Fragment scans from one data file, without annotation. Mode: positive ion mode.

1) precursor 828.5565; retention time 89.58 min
71.073|1
71.087|1
86.097|4
146.980|5
158.104|1
623.503|3
645.483|14
646.490|1
769.477|20
770.480|3
828.550|100

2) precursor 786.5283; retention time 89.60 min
184.072|100
185.076|12
186.078|36
187.079|6
317.660|2
645.414|10
668.829|2
728.462|7
786.518|6

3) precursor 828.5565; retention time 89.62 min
86.096|11
146.981|6
184.067|4
623.477|4
645.485|18
769.479|41
770.485|8
771.176|1
828.550|100

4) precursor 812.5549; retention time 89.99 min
105.069|8
184.072|100
185.076|8
186.077|11
478.326|7
502.332|15
504.339|9
526.326|10
652.905|5
671.502|7
684.409|6
709.470|6
770.471|4
780.545|8

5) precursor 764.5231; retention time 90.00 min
120.966|7
146.980|3
164.008|22
184.073|4
263.233|1
279.262|2
601.517|4
623.499|13
624.505|1
721.471|16
722.480|2
746.559|2
747.567|3
764.519|100

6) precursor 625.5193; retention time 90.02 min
71.082|8
79.053|37
82.074|34
123.113|33
133.101|27
175.141|10
265.244|29
287.238|18
313.274|17
339.281|15
340.295|7
607.583|33
621.050|14
625.516|100

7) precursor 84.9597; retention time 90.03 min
56.942|100
57.129|6

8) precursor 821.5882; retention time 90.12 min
86.096|5
104.107|6
124.999|10
184.072|96
185.076|32
185.198|2
186.080|2
763.465|5
801.911|10
819.797|4
821.587|100

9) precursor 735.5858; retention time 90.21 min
104.107|5
184.072|100
185.076|24
186.074|9
350.235|4

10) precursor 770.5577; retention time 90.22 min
60.079|2
69.034|9
87.100|4
184.073|100
185.076|23
601.531|4
727.470|5
761.068|3
770.559|36

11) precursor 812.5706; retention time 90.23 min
57.071|9
86.097|23
146.980|21
184.071|46
185.071|19
186.075|55
502.329|17
503.325|15
504.335|15
629.482|13
630.491|12
753.478|100
754.491|11
806.567|12

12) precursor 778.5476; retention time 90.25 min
146.983|34
184.071|100
385.259|4
481.223|27
524.285|24
637.516|80
638.520|30
778.557|24

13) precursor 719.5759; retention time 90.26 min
184.073|100
185.076|23
719.576|49

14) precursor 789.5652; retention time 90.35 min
86.096|9
146.983|3
184.071|12
186.078|8
187.081|3
204.178|2
279.270|2
583.494|2
584.510|3
606.496|4
649.519|3
729.483|2
730.484|33
789.558|100

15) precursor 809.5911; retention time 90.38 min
86.097|2
184.073|100
185.076|14
809.590|92

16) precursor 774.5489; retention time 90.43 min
44.050|8
81.071|3
119.086|4
184.072|21
185.074|2
385.273|100
386.276|9
390.275|39
391.278|5
508.280|3
520.338|12
633.523|12
742.569|6
774.545|12

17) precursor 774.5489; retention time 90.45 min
44.050|13
79.054|3
95.086|3
184.073|29
385.272|100
386.276|7
390.275|42
391.278|5
508.284|3
520.338|18
633.523|13
634.527|3
742.569|4
774.544|12

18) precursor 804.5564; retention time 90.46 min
184.071|44
443.255|13
462.328|39
507.360|13
524.304|34
526.329|18
552.337|14
621.473|14
663.432|26
663.936|35
733.135|13
745.477|25
747.471|13
804.550|100

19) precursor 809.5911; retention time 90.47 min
184.073|100
185.076|14
809.588|83

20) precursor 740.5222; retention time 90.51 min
58.064|2
83.082|1
120.965|4
145.996|3
149.128|1
164.007|43
164.955|1
184.067|3
577.516|11
599.497|17
617.505|1
697.474|17
698.483|3
740.520|100

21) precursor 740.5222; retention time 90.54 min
76.076|4
120.967|5
164.008|35
184.071|6
185.066|3
577.516|6
578.281|2
578.519|3
578.818|2
599.498|9
681.490|3
697.431|3
697.477|22
740.518|100

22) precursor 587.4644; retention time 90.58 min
109.103|4
177.167|2
340.284|13
340.352|1
587.466|100

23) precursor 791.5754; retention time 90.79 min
44.050|4
86.095|2
184.072|100
651.533|64
732.501|8
791.574|29

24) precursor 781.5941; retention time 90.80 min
86.096|13
146.981|28
184.072|100
185.075|13
527.334|2
577.515|6
599.499|28
723.492|71
781.590|64

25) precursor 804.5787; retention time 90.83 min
184.072|62
360.174|12
385.155|8
504.335|9
548.309|7
550.289|11
622.555|10
663.519|7
676.454|15
745.466|12
745.513|11
746.546|12
799.565|8
804.572|100

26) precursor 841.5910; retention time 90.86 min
55.053|4
81.066|5
86.097|13
184.071|11
504.343|5
538.430|5
658.516|4
688.414|6
712.435|3
781.521|5
782.515|34
783.516|6
784.564|4
841.589|100

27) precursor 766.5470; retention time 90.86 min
71.085|2
164.006|21
176.990|3
184.071|15
479.317|2
583.490|4
603.526|7
625.512|12
626.471|2
626.526|6
707.443|2
707.497|17
723.488|21
766.548|100

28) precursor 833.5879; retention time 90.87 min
71.087|1
81.069|1
86.096|5
114.063|1
146.981|6
184.072|17
478.324|1
628.535|1
649.518|1
650.520|11
773.516|1
774.509|15
775.522|1
833.585|100

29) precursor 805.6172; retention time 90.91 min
86.097|10
99.913|2
146.982|2
184.073|28
185.073|2
478.330|3
544.229|2
611.529|2
622.552|10
623.501|3
623.553|3
746.546|31
747.530|4
805.613|100

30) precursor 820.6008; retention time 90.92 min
57.070|5
86.095|4
146.982|7
184.071|74
185.074|9
186.074|15
470.831|3
579.511|3
611.547|3
637.519|8
749.487|5
761.495|9
783.584|3
820.605|100

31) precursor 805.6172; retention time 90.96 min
93.067|7
184.074|45
496.329|8
600.505|9
622.546|25
623.547|12
623.594|8
664.536|9
746.534|17
748.705|6
781.415|8
786.597|4
793.601|10
805.617|100

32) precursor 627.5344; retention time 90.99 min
81.069|27
85.099|12
95.088|9
109.101|37
119.087|22
119.112|2
135.116|7
151.144|7
203.178|32
257.224|11
341.305|61
406.282|7
609.518|16
627.527|100

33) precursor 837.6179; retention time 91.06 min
163.013|6
184.073|62
185.037|6
185.078|12
185.235|4
506.349|15
523.804|23
526.329|9
561.804|11
627.531|4
762.337|5
837.623|100

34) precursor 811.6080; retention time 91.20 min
86.097|3
124.998|3
184.073|100
185.076|18
186.077|2
811.603|72

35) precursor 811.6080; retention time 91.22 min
184.072|100
185.076|16
752.519|3
811.603|79

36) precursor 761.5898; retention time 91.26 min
124.999|7
184.073|100
185.076|15
339.282|5
761.586|48

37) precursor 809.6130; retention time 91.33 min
86.096|4
146.982|3
184.073|100
626.518|3
750.512|8

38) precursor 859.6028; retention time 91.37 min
56.049|1
86.095|4
87.101|1
109.102|1
146.981|4
184.074|2
185.079|1
675.532|2
676.535|9
677.532|1
799.512|1
800.525|17
801.526|2
859.600|100

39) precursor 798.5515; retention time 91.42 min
86.096|7
93.071|2
120.965|5
145.995|3
164.006|8
184.072|100
185.075|28
186.076|3
487.221|3
593.532|2
739.514|5
755.491|12
756.495|5
786.591|2

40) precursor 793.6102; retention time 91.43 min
146.982|3
184.072|100
653.546|3
734.542|4
793.611|11

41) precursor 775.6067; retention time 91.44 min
86.097|2
184.072|100
185.076|14
385.272|10
392.289|5
775.601|66

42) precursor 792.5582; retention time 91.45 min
57.033|4
99.116|3
146.977|8
164.008|13
184.073|33
265.017|3
443.253|6
504.343|4
610.552|5
651.533|25
733.512|15
734.531|8
749.522|7
792.557|100

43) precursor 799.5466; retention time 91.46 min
60.079|4
86.095|3
100.989|5
146.983|4
184.072|100
185.076|29
186.077|17
305.283|3
616.518|2
740.507|3
757.506|5
799.537|10

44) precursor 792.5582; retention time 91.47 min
71.086|14
117.959|27
164.008|27
184.071|100
413.244|6
603.532|6
651.523|12
733.510|22
734.541|40
749.497|10
750.445|14
753.527|6
775.580|23
778.434|7

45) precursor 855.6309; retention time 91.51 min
184.072|97
185.076|21
268.265|6
527.333|2
855.629|100

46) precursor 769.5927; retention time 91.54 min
57.070|1
69.070|1
71.086|1
83.085|1
86.097|6
146.982|5
184.073|11
564.542|4
586.525|1
629.548|2
709.516|3
710.516|21
711.519|3
769.590|100

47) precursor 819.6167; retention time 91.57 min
86.096|11
184.072|94
185.076|6
636.567|5
760.553|15
761.555|4
819.615|100

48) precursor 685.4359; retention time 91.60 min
173.130|47
267.211|41
313.287|24
337.266|16
388.293|58
685.439|100

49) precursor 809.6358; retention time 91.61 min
86.095|4
124.998|7
184.073|100
185.075|9
626.517|3
629.548|2
791.639|3
809.627|22

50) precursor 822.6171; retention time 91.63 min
81.071|15
146.978|10
184.073|73
185.074|6
506.352|6
528.333|8
617.547|8
639.530|6
764.514|26
764.569|6
808.584|4
809.570|6
812.615|39
822.611|100

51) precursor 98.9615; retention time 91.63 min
80.974|100

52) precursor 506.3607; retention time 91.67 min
86.097|18
90.089|4
124.997|14
163.011|6
181.025|5
184.076|14
267.268|4
447.283|6
448.278|4
506.358|100

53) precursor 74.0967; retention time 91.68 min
45.058|33
46.066|100

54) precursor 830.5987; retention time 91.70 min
184.070|73
185.128|50
358.157|16
506.363|34
524.796|18
528.344|100
549.279|22
631.280|19
647.536|16
667.650|20
688.423|81
726.581|27
771.511|20
830.598|70

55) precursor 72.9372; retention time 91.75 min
42.035|97
55.935|100
72.937|52

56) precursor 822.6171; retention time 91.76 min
86.098|8
87.102|2
125.133|2
146.980|3
184.072|100
185.076|8
186.079|2
763.522|10
785.561|3
785.590|3
809.587|2
822.622|99

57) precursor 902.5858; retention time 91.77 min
277.985|9
324.999|9
553.359|2
603.531|63
604.469|2
604.531|8
651.521|5
652.528|3
775.522|6
834.594|100
835.598|11
856.544|2
902.592|24

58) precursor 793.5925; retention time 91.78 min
67.055|2
83.087|1
86.097|6
146.981|8
147.984|1
184.073|37
526.326|1
589.555|1
609.520|1
610.522|2
733.506|3
734.515|23
735.526|5
793.589|100

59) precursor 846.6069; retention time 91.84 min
86.097|8
184.072|94
185.078|3
663.520|3
663.550|4
787.524|12
788.529|2
846.617|100

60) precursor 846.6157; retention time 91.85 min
86.094|4
105.069|2
146.981|2
184.072|87
663.531|7
787.538|11
788.524|3
824.093|2
846.620|100

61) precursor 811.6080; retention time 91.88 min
184.073|100
811.603|11

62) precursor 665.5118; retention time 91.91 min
74.096|2
339.286|9
587.175|10
647.658|2
665.513|100

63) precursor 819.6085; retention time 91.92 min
57.034|1
57.071|1
71.086|1
86.097|4
87.100|1
146.982|3
184.072|9
614.560|2
635.531|1
636.540|4
759.531|2
760.532|24
761.535|2
819.607|100

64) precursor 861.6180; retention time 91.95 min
86.094|7
184.071|27
184.224|4
468.138|4
663.573|14
672.333|7
677.475|6
678.535|5
678.614|7
802.540|13
809.634|6
818.368|3
818.594|5
861.618|100

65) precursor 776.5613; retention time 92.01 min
95.087|14
184.071|100
185.074|14
186.074|29
187.086|3
392.291|17
635.599|10
733.510|7
758.634|11
776.563|69

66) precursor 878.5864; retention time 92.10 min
506.349|4
508.365|2
599.497|2
605.544|10
627.530|7
751.520|8
810.326|3
810.596|100
811.078|2
811.503|4
811.600|19
833.704|3
861.593|3
878.590|30

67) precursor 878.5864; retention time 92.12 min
146.978|8
199.974|4
219.175|6
279.265|7
284.949|7
518.392|12
596.970|10
611.535|5
627.535|6
684.280|3
810.593|100
811.605|17
860.612|5
878.591|23

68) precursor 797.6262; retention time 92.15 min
95.087|2
104.109|2
146.976|2
184.072|100
185.077|11
510.385|3
656.565|7
797.626|53

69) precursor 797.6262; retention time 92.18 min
184.073|100
185.075|8
656.567|4
797.624|63

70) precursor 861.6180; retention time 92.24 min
85.101|1
86.095|5
146.979|5
147.987|1
243.289|1
328.253|1
655.560|1
678.553|4
785.530|2
801.544|2
802.540|17
803.534|3
810.587|1
861.617|100

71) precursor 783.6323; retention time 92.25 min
60.081|3
85.104|2
86.094|2
165.090|4
184.072|35
264.264|3
369.336|2
578.509|4
600.565|9
604.599|3
724.557|41
725.565|7
766.646|8
783.632|100

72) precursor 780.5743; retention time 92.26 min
55.055|8
81.070|11
146.981|12
363.290|9
389.300|19
390.309|8
390.387|8
392.283|9
417.333|9
418.306|10
597.482|17
639.571|100
640.566|11
721.487|27

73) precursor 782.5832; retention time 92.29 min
67.053|5
97.100|4
146.982|20
184.072|80
185.076|5
363.284|4
393.295|4
602.578|4
641.580|12
723.482|5
723.527|18
724.504|4
724.559|6
782.578|100

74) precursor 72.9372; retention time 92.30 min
43.132|4
44.050|35
55.934|92
56.049|15
57.056|13
72.937|100

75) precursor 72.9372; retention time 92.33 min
42.034|46
43.451|6
44.050|7
45.038|4
55.935|100
72.938|79

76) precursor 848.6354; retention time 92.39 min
60.080|3
86.095|5
93.069|4
125.001|4
184.073|100
185.838|3
186.221|4
571.464|3
643.566|3
665.547|12
789.542|9
834.642|3
836.599|3
848.644|89

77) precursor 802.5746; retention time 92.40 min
120.965|4
164.007|22
184.072|30
185.076|4
186.076|8
414.273|3
491.251|3
639.575|3
661.546|3
759.530|16
760.529|3
795.633|3
796.629|2
802.572|100

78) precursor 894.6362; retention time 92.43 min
86.097|7
93.071|2
146.981|4
305.976|2
337.274|2
551.282|2
573.481|2
615.473|2
711.566|5
712.564|3
835.555|22
836.562|6
836.606|3
894.632|100

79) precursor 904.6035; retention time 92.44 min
86.096|6
135.117|2
146.980|3
604.534|4
605.536|3
653.546|6
777.543|12
836.611|100
837.616|15
904.600|23

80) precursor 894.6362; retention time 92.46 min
67.055|5
146.980|6
199.148|5
260.980|3
268.110|3
334.959|5
361.344|3
612.452|3
711.565|6
834.644|2
835.559|24
836.557|4
836.604|3
894.632|100

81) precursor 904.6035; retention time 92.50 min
146.982|3
276.196|2
383.217|3
594.738|2
604.533|4
777.543|6
836.612|100
837.505|2
837.607|17
838.394|2
845.507|2
858.590|2
904.599|21

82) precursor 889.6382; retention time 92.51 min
86.097|2
184.071|11
418.279|3
638.579|5
762.575|8
763.573|3
821.650|100
822.648|20
889.643|13

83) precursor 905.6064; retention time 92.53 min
86.098|4
105.110|6
158.959|6
365.361|4
606.534|4
632.557|4
778.550|6
829.366|3
836.618|7
837.268|4
837.615|100
838.621|9
843.105|4
905.608|29

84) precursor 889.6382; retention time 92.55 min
86.097|2
184.073|3
638.579|4
741.950|2
762.568|8
821.554|2
821.647|100
822.648|24
825.378|2
830.579|2
889.634|20

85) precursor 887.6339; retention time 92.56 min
86.096|5
146.982|6
184.072|3
197.080|4
342.244|2
682.569|3
703.544|2
704.561|3
820.621|9
827.549|3
828.555|16
829.542|5
837.587|2
887.630|100

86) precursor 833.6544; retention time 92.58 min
71.073|1
86.097|3
146.980|1
184.073|4
185.073|2
525.810|1
650.582|8
774.571|16
775.521|1
775.578|2
809.570|1
821.648|2
824.615|1
833.654|100

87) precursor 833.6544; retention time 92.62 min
86.096|5
109.100|1
146.981|3
163.015|1
184.073|6
185.077|2
380.672|2
650.580|8
651.518|2
774.496|2
774.571|21
775.520|2
775.576|4
833.651|100

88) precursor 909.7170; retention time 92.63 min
67.054|3
492.365|3
588.666|2
627.517|2
681.570|2
726.545|2
799.478|2
811.571|3
821.488|4
822.845|2
836.618|2
867.482|2
886.617|2
909.713|100

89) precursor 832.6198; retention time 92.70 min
86.061|14
86.096|100
184.073|32
227.951|21
384.695|15
387.279|23
649.524|35
650.514|16
650.576|45
773.521|89
774.566|39
785.547|16
814.534|14
821.643|16

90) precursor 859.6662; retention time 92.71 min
86.095|4
146.972|4
207.137|3
307.202|5
431.369|5
672.425|3
676.594|12
800.519|6
800.587|23
801.544|5
801.604|6
836.136|4
837.617|12
859.660|100

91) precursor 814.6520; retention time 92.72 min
86.096|2
184.072|100
185.075|12

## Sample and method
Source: Homo sapiens
Instrument: 6545 Q-TOF LC/MS
Dataset: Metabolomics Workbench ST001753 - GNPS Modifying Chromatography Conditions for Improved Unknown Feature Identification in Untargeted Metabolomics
